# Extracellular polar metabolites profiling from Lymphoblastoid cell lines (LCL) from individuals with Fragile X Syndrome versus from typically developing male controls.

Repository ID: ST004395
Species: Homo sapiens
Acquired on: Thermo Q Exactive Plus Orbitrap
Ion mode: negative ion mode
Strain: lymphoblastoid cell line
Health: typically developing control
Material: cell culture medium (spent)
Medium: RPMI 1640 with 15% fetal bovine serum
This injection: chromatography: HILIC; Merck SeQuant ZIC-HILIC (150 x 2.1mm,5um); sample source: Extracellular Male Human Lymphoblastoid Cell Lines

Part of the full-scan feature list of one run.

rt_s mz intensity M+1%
123 213.185 2.1e5 -
123 215.038 2.1e5 -
123 269.212 2.1e5 -
123 255.631 6.5e4 -
123 274.048 5.4e4 -
123 377.200 5.1e4 -
124 482.295 2.2e5 33
124 415.216 5.0e4 -
125 281.060 4.4e5 23
125 185.154 2.6e5 -
125 315.254 2.1e5 20
125 197.154 9.6e4 -
125 329.170 9.4e4 -
125 413.200 8.6e4 24
125 313.238 7.8e4 -
125 175.088 6.2e4 -
125 247.072 5.8e4 -
125 241.120 4.7e4 -
125 227.068 4.6e4 -
125 483.252 1.7e5 -
125 294.653 6.9e4 -
125 234.064 5.7e4 -
125 283.258 5.4e4 -
126 269.139 1.8e5 17
126 279.630 1.2e5 -
126 485.268 9.7e4 -
126 211.133 9.6e4 -
126 213.022 6.7e4 -
126 285.207 5.2e4 -
126 632.359 5.0e4 -
128 481.236 1.6e5 29
128 365.118 1.5e5 20
128 151.039 1.2e5 -
128 763.562 1.1e5 -
128 501.217 1.1e5 29
128 579.391 9.5e4 41
129 188.111 4.8e5 -
129 272.124 3.7e5 29
129 320.102 2.8e5 40
129 201.022 2.6e5 -
129 459.252 1.6e5 29
129 98.035 1.6e5 -
129 253.144 1.2e5 -
129 169.122 1.1e5 -
129 96.044 8.1e4 -
129 445.296 7.3e4 -
129 109.003 5.9e4 -
129 127.014 5.3e4 -
129 313.120 5.0e4 -
129 483.169 3.4e5 27
129 604.329 9.1e4 -
131 117.020 2.4e5 -
131 94.003 2.1e5 -
131 433.236 1.7e5 24
131 79.029 1.0e5 -
131 97.003 9.3e4 -
131 116.034 8.4e4 -
131 187.081 7.2e4 -
131 231.006 6.8e4 -
131 212.057 6.7e4 -
131 280.637 6.7e4 -
131 119.043 6.5e4 -
131 73.016 6.4e4 -
131 126.018 5.9e4 -
131 178.073 5.9e4 -
131 164.057 5.8e4 -
131 248.990 5.3e4 -
131 125.071 4.7e4 -
132 273.132 4.6e5 26
132 418.069 2.0e5 -
132 188.093 1.8e5 -
132 158.035 1.6e5 -
132 229.084 1.5e5 -
132 170.046 1.5e5 -
132 201.089 1.3e5 -
132 144.019 1.3e5 -
132 223.073 1.3e5 -
132 158.054 1.1e5 -
132 106.036 1.1e5 -
132 230.068 1.1e5 -
132 220.083 1.1e5 -
132 218.104 1.0e5 -
132 266.116 1.0e5 -
132 217.073 9.9e4 -
132 199.006 9.5e4 -
132 149.035 9.3e4 -
132 118.003 9.0e4 -
132 226.084 8.7e4 -
132 187.073 8.7e4 -
132 197.082 8.4e4 -
132 432.312 8.1e4 37
132 269.116 8.1e4 -
132 141.029 7.9e4 -
132 241.120 7.7e4 -
132 151.070 7.3e4 -
132 124.014 6.8e4 -
132 227.068 6.3e4 -
132 263.105 6.2e4 -
132 235.073 5.7e4 -
132 112.050 5.7e4 -
